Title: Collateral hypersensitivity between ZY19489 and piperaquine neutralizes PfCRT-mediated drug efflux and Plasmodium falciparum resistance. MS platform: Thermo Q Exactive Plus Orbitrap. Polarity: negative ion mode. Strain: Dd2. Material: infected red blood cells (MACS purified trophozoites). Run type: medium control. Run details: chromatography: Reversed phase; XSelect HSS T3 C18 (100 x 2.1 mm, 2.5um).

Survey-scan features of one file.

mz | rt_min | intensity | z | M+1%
415.355 | 22.30 | 1.4e5 | 1 | 26
501.356 | 22.30 | 1.1e5 | 1 | 29
477.312 | 22.30 | 8.3e4 | - | -
406.345 | 22.30 | 7.1e4 | - | -
500.325 | 22.30 | 7.0e4 | - | -
485.361 | 22.32 | 3.6e5 | 1 | 30
476.280 | 22.32 | 1.4e5 | 1 | 25
431.306 | 22.32 | 1.2e5 | 1 | 28
455.351 | 22.33 | 2.8e5 | 1 | 26
351.222 | 22.33 | 1.9e5 | 1 | 16
502.416 | 22.33 | 6.9e4 | - | -
478.392 | 22.34 | 1.4e5 | 1 | 29
533.374 | 22.36 | 6.9e4 | - | -
492.407 | 22.37 | 3.5e5 | 1 | 31
338.271 | 22.37 | 2.1e5 | 1 | 22
526.460 | 22.38 | 2.2e5 | 1 | 30
299.260 | 22.38 | 7.8e4 | - | -
321.211 | 22.40 | 3.5e5 | 1 | 18
498.356 | 22.40 | 1.2e5 | 1 | 26
474.311 | 22.40 | 7.9e4 | - | -
427.379 | 22.41 | 2.1e5 | 1 | 36
532.419 | 22.41 | 1.6e5 | - | -
625.338 | 22.41 | 8.6e4 | - | -
524.382 | 22.41 | 8.3e4 | - | -
487.347 | 22.41 | 7.9e4 | 1 | 34
427.411 | 22.41 | 7.5e4 | - | -
525.368 | 22.41 | 7.4e4 | - | -
503.425 | 22.41 | 7.0e4 | - | -
855.790 | 22.42 | 3.3e5 | 1 | 56
877.772 | 22.42 | 2.0e5 | 1 | 54
759.667 | 22.42 | 8.7e4 | 1 | 55
561.407 | 22.42 | 8.0e4 | - | -
363.222 | 22.44 | 3.9e5 | 1 | 19
533.415 | 22.44 | 3.3e5 | 1 | 28
523.379 | 22.44 | 3.1e5 | - | -
485.350 | 22.44 | 2.7e5 | 1 | 28
493.400 | 22.44 | 1.1e5 | - | -
463.368 | 22.44 | 1.0e5 | 1 | 30
783.696 | 22.44 | 9.8e4 | 1 | 51
